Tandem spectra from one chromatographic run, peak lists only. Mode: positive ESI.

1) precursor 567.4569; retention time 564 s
m/z;int
567.457;999
311.221;174
565.445;53
564.633;38
312.216;37
226.958;33
565.405;26
231.092;24
253.184;20
565.633;19
264.282;19
282.277;18
283.170;18
565.352;17
256.247;17
565.548;17
96.078;15
347.294;15
132.090;15
117.072;14
565.502;13
121.095;13
445.250;13
252.254;13
297.193;13
564.570;13

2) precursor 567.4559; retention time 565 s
m/z;int
567.461;999
311.220;232
564.626;71
565.438;68
565.655;62
226.954;50
564.422;43
312.211;35
253.155;35
283.188;31
298.332;27
565.599;25
271.203;24
255.142;24

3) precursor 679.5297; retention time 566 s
m/z;int
679.524;999
677.510;265
337.104;88
399.214;81
676.514;76
365.116;43
366.150;37
676.454;33
453.333;32
677.412;32
479.331;29
264.268;28
213.112;27
227.129;27
544.268;27
320.221;26
369.354;26
305.254;26
635.457;26
647.436;25
477.312;25
336.972;24
189.131;24
193.081;24
95.086;24
104.099;24
121.067;24

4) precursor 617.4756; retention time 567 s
m/z;int
333.202;999
305.173;481
334.203;250
615.472;226
333.152;175
303.154;145
306.176;92
614.482;77
331.191;71
291.155;71
289.138;56
304.163;52
615.377;49
216.924;48
359.229;48
539.988;47
335.179;41
211.088;40
319.164;40

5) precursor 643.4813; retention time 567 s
m/z;int
317.172;999
643.483;682
641.470;148
318.180;142
640.519;116
359.199;72
641.525;69
357.206;67
315.154;58
158.965;55
329.175;55
357.177;51
333.207;47
249.146;43
361.245;43
346.141;40

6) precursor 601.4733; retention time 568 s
m/z;int
261.145;999
601.481;359
275.160;283
599.461;249
262.150;231
275.126;101
599.386;97
411.356;90
226.951;69
158.971;56
289.182;49
412.362;44
263.137;42

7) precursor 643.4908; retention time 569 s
m/z;int
317.171;999
318.186;159
641.480;143
357.204;130
361.237;91
315.152;83
318.158;83
640.519;81
359.212;73
315.124;57
641.384;56
316.162;56
319.153;51
139.120;49
333.198;44
158.968;41
319.188;41

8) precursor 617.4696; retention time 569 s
m/z;int
333.200;999
617.465;796
615.464;339
275.123;301
305.172;217
334.199;165
615.399;138
331.192;132
333.143;132
614.436;87
307.181;85
540.013;81
615.335;71
477.988;68
264.250;62
303.143;59
549.453;58
206.110;55
305.123;55
335.212;52
276.110;51
211.089;50
415.995;47
109.106;46
303.065;44
135.119;43
291.192;43
287.948;41

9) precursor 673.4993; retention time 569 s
m/z;int
673.497;999
333.163;177
671.490;162
389.226;123
387.241;111
280.262;63
298.276;61
390.219;56
262.254;53
652.586;49
415.253;44
604.490;43
345.204;43
418.252;41
359.187;39
606.539;39
670.450;38
417.261;37
361.190;37
539.364;37
670.489;35
607.454;32
653.518;31
336.183;30
263.235;29
193.123;29
301.183;29
119.089;29
250.256;29
388.212;28
447.259;28
671.626;28
189.165;28
341.124;27
417.334;27
422.256;27

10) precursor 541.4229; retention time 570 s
m/z;int
201.089;999
541.415;640
538.438;190
202.095;161
217.122;138
256.266;112
311.297;111
539.428;87
264.261;79
259.176;73
202.071;67
538.546;64
135.004;60
471.367;54
111.042;50
259.136;46
147.121;45
431.294;44
124.086;43
217.066;43

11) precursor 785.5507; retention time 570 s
m/z;int
184.076;999
783.550;432
647.464;182
783.459;137
501.262;131
782.531;101
783.644;100
782.565;98
337.110;86
283.256;78
720.582;74
661.538;73
186.081;72
649.446;71
782.171;66
717.491;65
633.505;65
781.522;64
781.579;63
783.202;62
783.403;62
782.212;56
463.286;55
395.357;50
371.217;50
205.091;49
291.176;49
645.466;49

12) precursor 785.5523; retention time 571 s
m/z;int
785.547;999
184.072;639
783.551;333
782.560;218
185.079;158
226.953;121
781.567;116
501.278;105
661.541;93
781.634;91
782.210;91
653.453;88
283.263;76
649.489;76
716.464;74
783.213;72
473.300;70
659.516;70
486.235;64
501.187;64
354.218;62
503.342;61
744.439;61
164.004;59
693.092;59
298.368;58
337.070;58
337.108;58
507.353;58
317.177;56
743.468;55
165.012;55
585.457;55
645.467;54
185.046;53
503.293;53

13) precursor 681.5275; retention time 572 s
m/z;int
681.531;999
399.219;351
679.520;203
679.472;121
365.130;91
401.220;72
337.109;66
400.221;64
216.921;52
678.535;43
315.186;42
225.111;42
176.065;39
183.078;39
427.267;39
349.233;36
611.484;32
169.041;32
204.057;31
242.932;30
678.467;30
613.465;30
643.462;30
306.898;29
373.208;29

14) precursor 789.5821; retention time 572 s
m/z;int
789.585;999
164.008;310
787.568;288
649.513;253
184.079;152
785.516;150
787.506;141
786.603;131
650.517;130
785.609;127
785.570;118
645.498;111
747.500;111
786.541;107
627.529;92
786.076;91
619.464;90
786.503;86
146.001;84
787.462;83
158.963;82
646.496;81
337.101;70
786.014;63
747.421;62
341.265;58
649.348;56
476.295;54
369.342;54
427.348;51
115.083;48
646.449;47
120.963;47
225.098;47
451.232;47
722.483;46

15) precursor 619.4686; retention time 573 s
m/z;int
333.198;999
619.467;900
617.472;660
540.008;216
334.208;203
209.120;185
477.987;108
558.015;104
305.171;99
455.994;98
413.980;86
476.002;64
617.338;63
478.986;62
195.108;54
539.915;47
393.957;47
206.974;46
331.961;46
282.265;44
363.251;43
354.941;42

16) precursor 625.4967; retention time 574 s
m/z;int
625.496;999
315.156;576
622.030;493
623.038;82
622.996;70
539.990;67
226.952;67
369.241;64
343.229;62
540.025;61
211.096;59
316.163;58
264.260;57
158.959;52
345.203;47
317.155;46
315.069;40
623.485;39
558.014;39
540.992;37
332.952;35
289.960;33
370.270;33
344.214;32
369.196;31
216.926;30
560.507;30
623.425;29
621.885;29
622.515;28
165.090;28
345.174;26
312.164;25
228.130;24
393.957;23

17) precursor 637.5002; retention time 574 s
m/z;int
637.500;999
634.459;70
635.478;67
635.555;46
635.417;39
226.955;24
499.358;19
264.278;18
269.216;16
109.107;14
301.143;14
301.121;14
225.117;13
264.242;13
595.452;13
163.159;13
340.995;12

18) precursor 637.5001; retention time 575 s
m/z;int
637.499;999
226.950;92
635.516;81
635.475;71
634.469;53
158.967;42
635.430;41
264.263;33
365.150;21
634.545;21
411.369;21
357.189;20
173.124;19
148.057;18
211.089;18
265.253;18
378.264;18
400.324;17
365.213;17
367.197;17
284.293;16
357.274;16
447.303;15
329.199;15
634.366;15
332.305;15

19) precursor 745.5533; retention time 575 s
m/z;int
745.553;999
743.539;312
742.588;124
270.973;89
743.436;85
742.487;84
417.214;75
459.261;70
741.511;65
680.542;52
417.150;51
676.485;50
433.246;49
743.345;48
271.169;47
218.933;45
337.190;43
211.098;40
673.614;39
231.129;39
481.207;38
270.947;37
95.089;36
673.571;36
609.424;35
465.220;35
479.327;35
231.098;34
418.237;34
460.271;34
449.263;33
461.251;33
241.113;33

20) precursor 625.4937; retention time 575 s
m/z;int
625.498;999
622.023;846
315.157;678
623.029;329
317.175;252
540.011;224
211.095;166
316.149;165
623.456;156
343.196;141
558.028;117
369.257;116
623.362;95
622.983;90
477.998;89
623.505;82
369.224;76
216.915;75
621.874;75
539.964;74
269.939;71
540.999;69
373.969;67
622.506;62
477.968;60
212.100;57
264.266;57
218.923;54
311.228;54
476.005;54
622.865;53
560.487;52
353.945;51
415.981;51
622.436;51
217.162;50

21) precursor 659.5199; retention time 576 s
m/z;int
659.518;999
657.492;772
319.218;205
317.179;193
656.542;171
226.952;123
375.255;116
373.236;111
655.502;109
347.178;101
656.506;100
158.968;93
375.227;92
318.173;90
627.604;88
345.208;82
252.878;81
316.152;69
657.665;69
359.226;55
619.451;52
657.373;52
391.255;52
226.125;50
376.247;50
622.435;50
345.149;49
347.209;48
380.341;48
282.154;48
259.118;47
380.203;47
595.527;47
321.242;46
337.097;46
344.198;46

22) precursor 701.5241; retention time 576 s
m/z;int
699.489;999
698.530;701
226.955;597
401.227;548
402.223;257
391.241;233
226.928;219
361.195;210
699.309;195
417.267;168
387.216;159
418.269;152
158.966;151
645.370;151
359.178;137
107.956;127
178.050;124
385.231;122
527.395;121
415.255;119
270.117;116
325.192;116
359.217;116
633.497;116
497.398;113
137.138;111
428.948;111
232.147;110
305.235;110
389.220;108
228.961;106
565.466;106
697.568;106

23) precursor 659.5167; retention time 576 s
m/z;int
657.510;999
659.518;817
317.172;495
656.550;207
345.193;153
319.215;141
626.592;127
318.178;127
337.090;98
375.241;98
591.496;89
315.167;83
349.199;80
657.367;79
158.967;78
320.226;76
247.059;64
374.230;56
315.128;55
344.179;54
359.216;53
329.257;53
627.614;52
639.504;52
377.259;50
616.463;48
422.273;47
135.004;46
373.241;45
411.359;45
592.499;45
193.201;44
343.193;44
361.224;43
657.272;43
205.005;42

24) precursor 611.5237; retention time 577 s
m/z;int
611.519;999
241.107;174
299.168;99
544.272;92
609.488;77
327.214;58
329.213;54
135.012;44
331.230;44
284.903;40
412.367;40
429.329;40
150.000;39
331.185;39
608.454;39

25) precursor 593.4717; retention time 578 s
m/z;int
593.472;999
591.476;226
591.437;153
590.487;61
591.551;47
226.931;40
183.012;36
252.884;36
427.291;35
590.441;34
413.296;33
299.184;31

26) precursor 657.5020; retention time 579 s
m/z;int
657.504;999
317.171;826
655.538;171
375.251;133
318.176;114
655.434;95
315.158;77
345.203;52
319.224;48
376.253;46
319.177;42
654.537;36

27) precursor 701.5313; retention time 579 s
m/z;int
701.527;999
635.454;621
699.476;419
636.459;292
226.955;252
158.963;153
698.565;133
633.516;100
633.471;95
361.195;90
294.937;80
387.210;75
355.059;74
564.444;63
563.513;62
386.188;62
330.259;57
563.466;57
306.184;55
699.369;55
260.905;54
283.245;53
401.235;52
233.138;51
635.343;50
415.223;49
377.252;49
698.513;47
390.230;45
533.469;45

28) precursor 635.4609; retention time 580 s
m/z;int
635.462;999
226.945;298
633.456;238
633.507;238
632.485;165
225.111;163
158.971;115
334.186;73
264.277;72
632.540;68
225.074;67
223.134;65
320.196;62
349.214;60
333.199;54
209.068;50
321.202;50
563.452;49
377.258;48
379.198;47
319.197;45
283.272;45
633.151;45
228.250;44
308.146;43
399.419;41
377.225;41

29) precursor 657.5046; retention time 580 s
m/z;int
317.168;999
657.499;992
655.531;160
655.487;96
315.154;95
318.175;93
319.197;57
317.091;56
654.518;52

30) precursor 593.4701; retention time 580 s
m/z;int
593.471;999
591.465;260
158.963;143
590.492;78
591.574;78
225.114;72
255.155;72
457.335;69
283.256;65
322.955;60
264.270;59
329.059;54

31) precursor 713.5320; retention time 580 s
m/z;int
401.231;999
402.239;150
711.534;125
711.472;75
342.206;61
399.214;58

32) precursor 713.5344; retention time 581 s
m/z;int
401.229;999
713.530;707
402.229;296
711.527;115
401.151;109
403.232;109
399.212;90
400.211;80
429.255;79
711.492;67
431.278;64
577.416;58
247.046;50
647.447;50
175.038;49
579.378;48
710.567;46
647.545;42

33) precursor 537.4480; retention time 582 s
m/z;int
537.447;999
253.182;149
535.468;74
254.179;67
282.286;66
311.291;50
535.400;50
253.156;47
176.061;37
321.833;37
387.838;36

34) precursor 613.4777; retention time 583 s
m/z;int
613.474;999
611.522;382
275.166;263
261.147;127
610.456;123
333.196;122
610.505;116
485.389;112
275.140;111
135.002;95
400.994;82
239.094;77
286.021;74
357.065;73
226.952;69
575.433;68
487.327;64
545.361;64
167.055;58
240.075;58
303.034;56
321.234;56
545.267;54
547.438;49

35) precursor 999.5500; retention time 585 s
m/z;int
337.103;999
338.105;179
685.437;102
686.433;46

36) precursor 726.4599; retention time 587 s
m/z;int
685.432;999
686.436;446
687.440;111

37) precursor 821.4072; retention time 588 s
m/z;int
685.435;999
686.450;538
819.549;154
695.600;124
158.969;115
226.923;96
819.615;90
817.627;81
184.074;81
817.676;79
216.925;78
686.263;76
694.563;71
727.449;70
687.443;65
559.500;63
749.535;60
818.699;60
685.269;55
703.444;55
818.580;53
519.324;51
226.961;50
657.611;49
448.037;48
687.561;48
153.141;47
286.140;47
696.585;47
267.166;47
619.457;47
647.492;47

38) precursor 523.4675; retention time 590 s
m/z;int
523.469;999
184.981;48
508.525;39
200.960;36
521.464;34

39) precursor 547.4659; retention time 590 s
m/z;int
547.464;999
298.346;264
545.392;260
178.116;163
337.112;149
175.034;135
147.103;133

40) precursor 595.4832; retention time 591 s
m/z;int
595.490;999
311.217;113
226.955;54
158.967;33
312.213;32
593.479;27
264.262;24
527.378;20
312.327;20
283.252;19
593.432;17
254.163;17
253.180;16
188.011;14
592.667;14
593.367;13
343.246;13
327.184;13
327.231;13
520.453;13
200.957;13

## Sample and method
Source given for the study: animalia
Acquired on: maXis
Preparation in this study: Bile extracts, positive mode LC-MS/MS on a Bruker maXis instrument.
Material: bile
Method: positive mode LC-MS/MS, maXis
Study: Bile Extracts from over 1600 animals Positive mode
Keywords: Bile Acids, Animals, Bile Salts
MassIVE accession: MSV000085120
